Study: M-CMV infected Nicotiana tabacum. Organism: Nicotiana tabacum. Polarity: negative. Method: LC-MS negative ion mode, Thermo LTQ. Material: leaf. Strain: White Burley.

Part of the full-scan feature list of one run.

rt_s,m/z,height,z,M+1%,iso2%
340,639.3,4.8e3,-,-,-
340,618.7,4.8e3,-,-,-
340,776.7,3.2e3,-,-,-
340,954.6,3.2e3,-,-,-
340,395.4,3.0e3,-,-,-
340,703.9,2.6e3,-,-,-
340,807.9,2.5e3,-,-,-
340,956.7,2.4e3,-,-,-
340,593.6,2.2e3,-,-,-
340,707.8,2.0e3,-,-,-
340,746.8,1.9e3,-,-,-
340,705.6,1.8e3,-,-,-
340,200.2,1.7e3,-,-,-
340,978.8,1.6e3,-,-,-
340,609.7,1.5e3,-,-,-
340,116.3,8.8e2,-,-,-
340,727.7,5.8e3,1,40,-
340,638.7,5.3e3,-,-,-
340,410.5,4.3e3,-,-,-
340,732.8,3.7e3,-,-,-
340,369.5,3.5e3,-,-,-
340,328.7,3.4e3,-,-,-
340,617.6,3.1e3,-,-,-
340,682.7,2.7e3,-,-,-
340,653.5,2.7e3,-,-,-
340,340.6,2.6e3,-,-,-
340,120.1,1.6e3,-,-,-
340,278.5,1.5e3,-,-,-
340,983.5,1.5e3,-,-,-
340,747.7,5.6e3,1,67,-
340,562.7,5.5e3,-,-,-
340,924.5,4.4e3,1,50,-
340,291.4,4.2e3,-,-,-
340,409.6,3.7e3,-,-,-
340,737.6,3.4e3,-,-,-
340,94.0,3.4e3,-,-,-
340,391.4,2.8e3,-,-,-
340,702.8,2.8e3,-,-,-
340,841.8,2.5e3,-,-,-
340,324.4,1.6e3,-,-,-
340,958.9,1.1e3,-,-,-
340,583.5,1.1e3,-,-,-
341,923.4,4.3e3,-,-,-
341,687.6,3.9e3,-,-,-
341,307.4,3.6e3,-,-,-
341,652.7,3.4e3,-,-,-
341,665.6,3.4e3,-,-,-
341,703.0,3.1e3,-,-,-
341,508.7,2.8e3,-,-,-
341,726.8,2.5e3,-,-,-
341,292.4,1.8e3,-,-,-
341,771.0,1.8e3,-,-,-
341,943.7,1.6e3,-,-,-
341,503.5,1.3e3,-,-,-
341,485.5,4.4e3,-,-,-
341,843.8,2.6e3,-,-,-
341,878.7,1.8e3,-,-,-
341,128.1,1.4e3,-,-,-
342,611.4,2.0e3,-,-,-
342,419.4,4.8e3,-,-,-
342,431.4,4.8e3,-,-,-
342,716.9,3.5e3,-,-,-
342,845.6,3.1e3,-,-,-
342,144.2,2.6e3,-,-,-
342,674.8,2.6e3,-,-,-
342,745.6,2.1e3,-,-,-
342,554.6,1.9e3,-,-,-
342,437.7,1.7e3,-,-,-
343,957.0,2.5e3,-,-,-
343,891.5,2.0e3,1,87,-
343,182.2,1.6e3,-,-,-
343,388.5,1.5e3,-,-,-
343,977.7,1.3e3,-,-,-
343,211.2,1.1e3,-,-,-
343,499.5,4.0e3,-,-,-
343,606.8,2.7e3,-,-,-
343,706.9,2.3e3,-,-,-
343,780.6,2.2e3,-,-,-
343,978.5,2.2e3,-,-,-
343,926.6,1.2e3,-,-,-
344,859.3,5.5e3,-,-,-
344,513.5,2.2e3,-,-,-
344,816.9,1.7e3,-,-,-
344,982.1,8.3e2,-,-,-
344,924.5,2.4e3,-,-,-
344,742.7,2.1e3,-,-,-
344,201.2,1.8e3,-,-,-
344,983.4,1.7e3,-,-,-
344,824.5,1.5e3,-,-,-
344,466.5,1.4e3,-,-,-
344,982.7,1.3e3,-,-,-
344,191.2,1.2e3,-,-,-
344,197.1,1.2e3,-,-,-
344,160.1,1.1e3,-,-,-
344,821.6,4.4e3,-,-,-
344,924.2,2.8e3,-,-,-
344,607.8,2.5e3,-,-,-
344,857.7,2.5e3,-,-,-
344,914.7,2.5e3,-,-,-
344,174.1,2.1e3,-,-,-
344,596.6,2.1e3,-,-,-
344,945.5,1.9e3,-,-,-
344,683.3,1.9e3,-,-,-
344,840.6,1.8e3,-,-,-
344,130.1,1.5e3,-,-,-
344,980.5,1.5e3,-,-,-
344,497.5,1.3e3,-,-,-
344,976.4,1.2e3,-,-,-
344,642.9,9.5e2,-,-,-
344,947.5,8.9e2,-,-,-
345,710.6,5.2e3,-,-,-
345,415.3,4.3e3,-,-,-
345,233.3,3.6e3,-,-,-
345,859.6,3.6e3,-,-,-
345,822.0,3.3e3,-,-,-
345,264.3,2.8e3,-,-,-
345,259.4,2.0e3,-,-,-
345,726.0,1.8e3,-,-,-
345,148.1,1.7e3,-,-,-
345,396.4,1.6e3,-,-,-
345,835.7,5.9e3,-,-,-
345,308.5,2.7e3,-,-,-
345,943.0,2.6e3,-,-,-
345,383.6,2.5e3,-,-,-
345,371.4,1.9e3,-,-,-
345,508.7,1.5e3,-,-,-
345,116.0,7.8e2,-,-,-
346,667.3,5.2e3,-,-,-
346,295.5,5.0e3,1,27,-
346,511.5,4.8e3,1,25,-
346,857.3,4.0e3,-,-,-
346,352.4,3.0e3,-,-,-
346,855.5,2.4e3,-,-,-
346,657.7,1.8e3,-,-,-
346,535.7,1.2e3,-,-,-
346,384.6,1.2e3,-,-,-
346,965.9,6.1e3,1,38,-
346,878.2,5.5e3,1,53,-
346,420.5,3.0e3,-,-,-
346,823.5,2.7e3,-,-,-
346,856.3,2.5e3,-,-,-
346,582.5,2.2e3,-,-,-
346,474.5,2.0e3,-,-,-
346,221.2,1.7e3,-,-,-
346,691.5,1.4e3,-,-,-
346,225.3,1.1e3,-,-,-
346,564.8,9.9e2,-,-,-
346,364.5,4.9e3,-,-,-
346,836.8,4.7e3,1,43,-
346,743.1,4.6e3,-,-,-
346,465.9,1.8e3,-,-,-
347,387.4,4.7e3,-,-,-
347,315.4,4.0e3,-,-,-
347,881.2,3.8e3,1,29,-
347,858.6,3.4e3,-,-,-
347,326.6,2.9e3,-,-,-
347,299.5,2.5e3,-,-,-
347,972.7,1.8e3,-,-,-
347,915.6,3.6e3,-,-,-
347,702.7,3.4e3,-,-,-
347,923.3,3.2e3,-,-,-
347,957.8,2.4e3,-,-,-
347,895.4,1.8e3,-,-,-
347,379.5,1.7e3,-,-,-
347,928.6,1.6e3,-,-,-
348,314.3,4.3e3,-,-,-
348,955.6,3.0e3,-,-,-
348,981.4,1.5e3,-,-,-
348,249.3,1.3e3,-,-,-
348,515.4,6.0e3,-,-,-
348,277.4,4.5e3,-,-,-
348,853.6,4.0e3,1,77,-
348,407.5,4.0e3,-,-,-
348,804.7,2.3e3,-,-,-
348,920.3,2.3e3,-,-,-
348,424.6,2.2e3,-,-,-
348,767.5,1.9e3,-,-,-
348,695.5,1.8e3,-,-,-
348,692.6,1.8e3,-,-,-
348,390.4,1.7e3,-,-,-
348,700.8,1.4e3,-,-,-
348,753.7,1.2e3,-,-,-
348,625.6,8.8e2,-,-,-
349,930.3,4.2e3,1,38,-
349,507.1,4.1e3,1,51,-
349,712.6,3.9e3,-,-,-
349,687.4,3.1e3,-,-,-
349,843.9,3.1e3,-,-,-
349,890.6,3.0e3,-,-,-
349,665.2,2.8e3,-,-,-
349,371.7,2.2e3,-,-,-
349,538.4,2.1e3,-,-,-
349,443.3,1.7e3,-,-,-
349,770.6,1.3e3,-,-,-
349,817.8,1.1e3,-,-,-
349,944.0,1.1e3,-,-,-
349,603.3,1.0e3,-,-,-
349,860.8,5.3e3,-,-,-
349,729.3,5.2e3,-,-,-
349,628.8,4.3e3,-,-,-
349,843.2,4.1e3,-,-,-
349,615.4,3.9e3,1,30,-
349,682.6,3.1e3,1,60,-
349,797.6,3.0e3,-,-,-
349,286.5,2.8e3,-,-,-
349,381.1,2.4e3,-,-,-
349,625.0,1.7e3,-,-,-
350,374.5,4.6e3,-,-,-
350,228.4,3.8e3,-,-,-
350,478.6,3.3e3,-,-,-
350,956.9,3.3e3,-,-,-
350,545.6,3.0e3,-,-,-
350,732.4,3.0e3,-,-,-
350,698.4,2.6e3,-,-,-
350,819.1,2.5e3,-,-,-
350,824.7,2.5e3,-,-,-
350,546.8,2.3e3,-,-,-
350,313.0,2.2e3,-,-,-
350,685.5,1.6e3,-,-,-
350,385.3,1.6e3,-,-,-
350,796.7,1.6e3,-,-,-
350,396.5,5.9e3,-,-,-
350,819.7,4.5e3,-,-,-
350,976.6,4.4e3,-,-,-
350,113.0,4.0e3,-,-,-
350,669.0,3.3e3,-,-,-
350,707.2,2.8e3,-,-,-
350,943.1,2.6e3,-,-,-
350,958.5,2.3e3,-,-,-
350,892.9,2.3e3,-,-,-
350,479.4,2.1e3,-,-,-
350,455.3,2.0e3,-,-,-
350,361.5,1.8e3,-,-,-
350,189.2,1.8e3,-,-,-
350,215.3,1.6e3,-,-,-
350,188.1,1.5e3,-,-,-
350,244.2,1.4e3,-,-,-
350,736.5,1.4e3,-,-,-
350,229.1,6.0e3,-,-,-
350,429.0,5.7e3,-,-,-
350,474.5,4.5e3,-,-,-
350,621.7,3.8e3,-,-,-
350,748.9,3.8e3,-,-,-
350,697.9,3.3e3,-,-,-
350,978.9,3.0e3,-,-,-
350,910.8,2.0e3,-,-,-
350,128.2,2.0e3,-,-,-
350,844.9,1.8e3,-,-,-
350,920.6,1.6e3,-,-,-
350,222.2,1.4e3,-,-,-
350,513.0,1.4e3,-,-,-
350,899.7,1.0e3,-,-,-
351,596.6,3.5e3,-,-,-
351,977.3,3.0e3,-,-,-
351,349.6,2.7e3,-,-,-
351,826.5,2.5e3,-,-,-
351,728.3,2.5e3,-,-,-
351,614.3,2.2e3,-,-,-
351,581.7,2.1e3,-,-,-
351,827.8,2.1e3,-,-,-
351,368.6,1.9e3,-,-,-
351,784.7,1.4e3,-,-,-
351,723.0,1.4e3,-,-,-
351,907.3,1.2e3,-,-,-
351,463.2,1.2e3,-,-,-
351,434.6,5.4e3,1,37,-
351,915.9,4.5e3,-,-,-
351,153.0,4.5e3,-,-,-
351,821.0,4.1e3,-,-,-
351,622.9,4.0e3,-,-,-
351,752.5,3.9e3,-,-,-
351,367.4,3.5e3,-,-,-
351,764.1,3.4e3,-,-,-
351,654.8,3.4e3,-,-,-
351,681.5,3.3e3,-,-,-
351,815.8,2.3e3,-,-,-
351,757.7,2.1e3,-,-,-
351,754.9,2.0e3,-,-,-
351,842.6,1.7e3,-,-,-
351,769.7,1.4e3,-,-,-
352,835.8,5.2e3,-,-,-
352,449.5,4.5e3,-,-,-
352,822.7,4.3e3,-,-,-
352,175.1,3.1e3,-,-,-
352,265.5,3.1e3,-,-,-
352,942.2,3.0e3,-,-,-
352,267.3,2.8e3,-,-,-
352,945.1,2.6e3,-,-,-
352,825.5,2.3e3,-,-,-
352,441.3,2.0e3,-,-,-
352,817.6,1.7e3,-,-,-
352,521.6,1.3e3,-,-,-
352,702.0,5.7e3,-,-,-
352,309.5,5.5e3,-,-,-
352,668.6,4.5e3,-,-,-
352,863.5,4.1e3,1,49,-
352,787.9,3.9e3,-,-,-
352,109.0,3.4e3,-,-,-
352,931.9,3.3e3,-,-,-
352,423.1,3.3e3,-,-,-
352,545.6,2.9e3,-,-,-
352,537.6,2.8e3,-,-,-
352,491.4,2.6e3,-,-,-
352,699.3,2.6e3,-,-,-
352,980.3,2.3e3,-,-,-
352,881.5,1.5e3,-,-,-
352,391.4,1.4e3,-,-,-
352,323.5,1.4e3,-,-,-
352,118.1,1.0e3,-,-,-
353,846.8,5.1e3,-,-,-
353,669.7,3.9e3,-,-,-
353,653.0,3.5e3,-,-,-
353,729.8,3.1e3,-,-,-
353,425.6,3.0e3,-,-,-
353,953.5,2.6e3,-,-,-
353,498.7,2.0e3,-,-,-
353,683.5,1.8e3,-,-,-
353,154.1,1.8e3,-,-,-
353,903.5,1.7e3,-,-,-
353,869.2,1.6e3,-,-,-
353,608.8,1.4e3,-,-,-
353,195.2,8.9e2,-,-,-
353,788.8,5.8e3,-,-,-
353,519.6,5.1e3,-,-,-
353,138.0,4.6e3,-,-,-
353,829.1,3.2e3,-,-,-
353,465.4,2.8e3,-,-,-
353,547.6,2.1e3,-,-,-
353,771.4,1.9e3,-,-,-
353,120.0,1.6e3,-,-,-
353,373.3,6.0e3,-,-,-
353,506.5,5.4e3,-,-,-
353,513.3,3.3e3,-,-,-
353,829.8,2.9e3,-,-,-
353,535.5,2.2e3,-,-,-
353,341.5,1.7e3,-,-,-
353,453.5,1.5e3,-,-,-
353,923.7,1.4e3,-,-,-
353,609.5,1.3e3,-,-,-
354,847.7,5.5e3,-,-,-
354,164.2,4.6e3,-,-,-
354,637.6,4.4e3,-,-,-
354,870.8,4.3e3,-,-,-
354,336.6,3.1e3,1,38,-
354,665.8,1.7e3,-,-,-
354,701.1,1.7e3,-,-,-
354,865.5,1.6e3,-,-,-
354,485.3,1.5e3,-,-,-
354,489.6,1.1e3,-,-,-
354,369.4,3.1e3,-,-,-
354,383.5,2.6e3,-,-,-
354,828.7,2.6e3,-,-,-
354,850.6,2.0e3,-,-,-
354,708.3,1.7e3,-,-,-
354,843.5,1.6e3,-,-,-
354,739.5,1.5e3,-,-,-
354,209.2,9.1e2,-,-,-
355,656.8,1.9e3,-,-,-
355,607.8,1.8e3,-,-,-
355,110.9,1.8e3,-,-,-
355,728.7,1.5e3,-,-,-
355,626.7,9.8e2,-,-,-
355,250.8,2.5e3,-,-,-
355,639.6,2.4e3,-,-,-
355,669.4,2.3e3,-,-,-
355,810.7,2.2e3,-,-,-
355,836.7,1.5e3,-,-,-
355,855.6,1.4e3,-,-,-
355,365.2,9.3e2,-,-,-
355,971.7,8.7e2,-,-,-
356,328.7,3.6e3,-,-,-
356,554.8,3.0e3,-,-,-
356,228.4,2.6e3,-,-,-
356,955.1,2.6e3,-,-,-
356,409.0,1.6e3,-,-,-
356,891.4,1.3e3,-,-,-
356,509.6,1.2e3,-,-,-
356,969.2,1.2e3,-,-,-
356,952.8,9.5e2,-,-,-
356,395.5,5.1e3,-,-,-
356,711.6,3.5e3,-,-,-
356,88.1,3.1e3,-,-,-
356,956.1,2.9e3,-,-,-
356,494.6,2.6e3,-,-,-
356,685.6,2.5e3,-,-,-
356,698.6,2.4e3,-,-,-
356,694.8,2.3e3,1,72,-
356,666.6,2.2e3,-,-,-
356,326.6,2.1e3,-,-,-
356,387.2,2.1e3,-,-,-
356,278.6,2.0e3,-,-,-
356,919.7,1.5e3,-,-,-
356,414.3,1.5e3,-,-,-
356,538.7,1.4e3,-,-,-
356,798.7,1.4e3,1,54,-
356,770.9,1.3e3,-,-,-
356,474.9,1.3e3,-,-,-
356,493.7,1.2e3,-,-,-
356,679.6,9.1e2,-,-,-
357,909.4,2.2e3,-,-,-
